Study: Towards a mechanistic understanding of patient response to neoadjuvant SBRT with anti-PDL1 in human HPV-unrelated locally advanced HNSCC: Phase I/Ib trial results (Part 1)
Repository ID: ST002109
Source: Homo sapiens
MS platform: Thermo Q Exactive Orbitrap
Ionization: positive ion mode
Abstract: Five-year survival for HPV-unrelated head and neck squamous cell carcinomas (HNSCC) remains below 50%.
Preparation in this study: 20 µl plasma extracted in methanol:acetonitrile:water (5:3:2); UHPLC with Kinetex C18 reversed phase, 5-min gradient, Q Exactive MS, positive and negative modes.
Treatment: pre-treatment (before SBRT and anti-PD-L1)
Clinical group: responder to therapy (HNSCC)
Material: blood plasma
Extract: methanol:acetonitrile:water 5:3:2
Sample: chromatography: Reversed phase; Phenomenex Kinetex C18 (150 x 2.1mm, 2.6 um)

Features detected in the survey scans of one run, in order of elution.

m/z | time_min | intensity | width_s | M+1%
406.748 | 3.85 | 9.7e4 | 4 | -
137.988 | 3.85 | 8.2e4 | 8 | -
129.525 | 3.85 | 8.2e4 | 4 | -
237.512 | 3.85 | 6.8e4 | 2 | -
224.012 | 3.85 | 6.5e4 | 5 | -
193.006 | 3.85 | 6.3e4 | 2 | -
174.953 | 3.85 | 5.8e4 | 5 | -
548.371 | 3.85 | 5.5e4 | 4 | -
133.530 | 3.85 | 5.4e4 | 3 | -
166.954 | 3.85 | 5.0e4 | 6 | -
91.505 | 3.87 | 5.1e4 | 3 | -
130.035 | 3.87 | 3.9e4 | 3 | -
202.509 | 3.88 | 7.2e4 | 16 | -
338.342 | 3.88 | 4.2e4 | 2 | -
568.340 | 3.89 | 2.1e5 | 6 | 25
158.986 | 3.89 | 1.0e5 | 9 | -
168.016 | 3.89 | 9.3e4 | 6 | -
370.023 | 3.89 | 8.1e4 | 7 | -
240.180 | 3.89 | 7.7e4 | 8 | -
112.520 | 3.89 | 7.4e4 | 6 | -
111.092 | 3.89 | 6.8e4 | 13 | -
157.988 | 3.89 | 6.0e4 | 6 | -
196.024 | 3.89 | 5.8e4 | 9 | -
322.077 | 3.89 | 5.5e4 | 8 | -
156.984 | 3.89 | 5.2e4 | 7 | -
376.045 | 3.89 | 4.9e4 | 5 | -
156.077 | 3.89 | 4.6e4 | 6 | -
377.045 | 3.89 | 4.2e4 | 3 | -
129.525 | 3.89 | 3.8e4 | 2 | -
192.062 | 3.90 | 6.3e4 | 9 | -
339.038 | 3.90 | 6.2e4 | 7 | -
103.059 | 3.90 | 5.7e4 | 15 | -
112.087 | 3.90 | 5.5e4 | 11 | -
150.528 | 3.90 | 5.2e4 | 5 | -
335.019 | 3.90 | 4.0e4 | 3 | -
356.070 | 3.90 | 3.8e4 | 5 | -
199.069 | 3.90 | 2.1e5 | 6 | -
582.207 | 3.90 | 2.0e5 | 15 | -
512.335 | 3.90 | 1.8e5 | 5 | 24
362.049 | 3.90 | 1.1e5 | 5 | -
369.025 | 3.90 | 9.8e4 | 5 | -
217.105 | 3.90 | 9.7e4 | 7 | -
172.523 | 3.90 | 9.4e4 | 4 | -
371.326 | 3.90 | 8.0e4 | 5 | -
379.043 | 3.90 | 7.2e4 | 9 | -
237.102 | 3.90 | 7.1e4 | 6 | -
658.224 | 3.90 | 6.0e4 | 15 | -
334.034 | 3.90 | 4.8e4 | 3 | -
109.076 | 3.90 | 4.3e4 | 4 | -
110.024 | 3.91 | 1.5e5 | 10 | -
111.522 | 3.91 | 1.4e5 | 8 | -
75.101 | 3.91 | 9.0e4 | 6 | -
173.078 | 3.91 | 7.0e4 | 7 | -
161.015 | 3.91 | 6.6e4 | 4 | -
199.988 | 3.91 | 6.5e4 | 7 | -
97.040 | 3.91 | 3.6e4 | 2 | -
98.985 | 3.91 | 1.6e5 | 20 | -
94.547 | 3.91 | 1.5e5 | 3 | -
321.022 | 3.91 | 1.4e5 | 6 | -
182.526 | 3.91 | 1.2e5 | 4 | -
140.011 | 3.91 | 1.1e5 | 11 | -
199.029 | 3.91 | 1.0e5 | 6 | -
332.038 | 3.91 | 9.9e4 | 5 | -
194.118 | 3.91 | 7.3e4 | 12 | -
153.033 | 3.91 | 6.2e4 | 6 | -
166.064 | 3.91 | 5.9e4 | 11 | -
110.072 | 3.91 | 5.6e4 | 8 | -
174.957 | 3.91 | 5.1e4 | 2 | -
100.113 | 3.91 | 4.9e4 | 3 | -
272.009 | 3.91 | 4.5e4 | 5 | -
133.097 | 3.91 | 4.4e4 | 4 | -
88.113 | 3.91 | 4.3e4 | 7 | -
215.983 | 3.91 | 4.0e4 | 4 | -
180.102 | 3.91 | 3.8e4 | 11 | -
291.012 | 3.92 | 1.9e5 | 5 | -
656.226 | 3.92 | 1.4e5 | 14 | 61
293.008 | 3.92 | 1.0e5 | 4 | -
212.986 | 3.92 | 9.7e4 | 10 | -
198.010 | 3.92 | 9.2e4 | 7 | -
363.996 | 3.92 | 7.4e4 | 9 | -
584.205 | 3.92 | 6.6e4 | 11 | -
117.066 | 3.92 | 5.7e4 | 13 | -
207.501 | 3.92 | 5.3e4 | 6 | -
158.118 | 3.92 | 4.7e4 | 6 | -
509.189 | 3.92 | 4.6e4 | 4 | -
122.060 | 3.93 | 4.9e4 | 7 | -
130.008 | 3.93 | 4.8e4 | 7 | -
121.040 | 3.93 | 3.9e4 | 5 | -
166.050 | 3.93 | 3.4e4 | 4 | -
227.035 | 3.93 | 5.3e4 | 4 | -
175.511 | 3.94 | 1.2e5 | 11 | -
83.041 | 3.94 | 8.4e4 | 11 | -
141.051 | 3.94 | 3.0e4 | 5 | -
318.060 | 3.95 | 1.5e5 | 13 | -
83.081 | 3.95 | 1.1e5 | 15 | -
276.004 | 3.95 | 9.5e4 | 3 | -
127.050 | 3.95 | 8.8e4 | 16 | -
185.023 | 3.95 | 6.8e4 | 14 | -
112.040 | 3.95 | 5.6e4 | 11 | -
154.050 | 3.95 | 4.0e4 | 4 | -
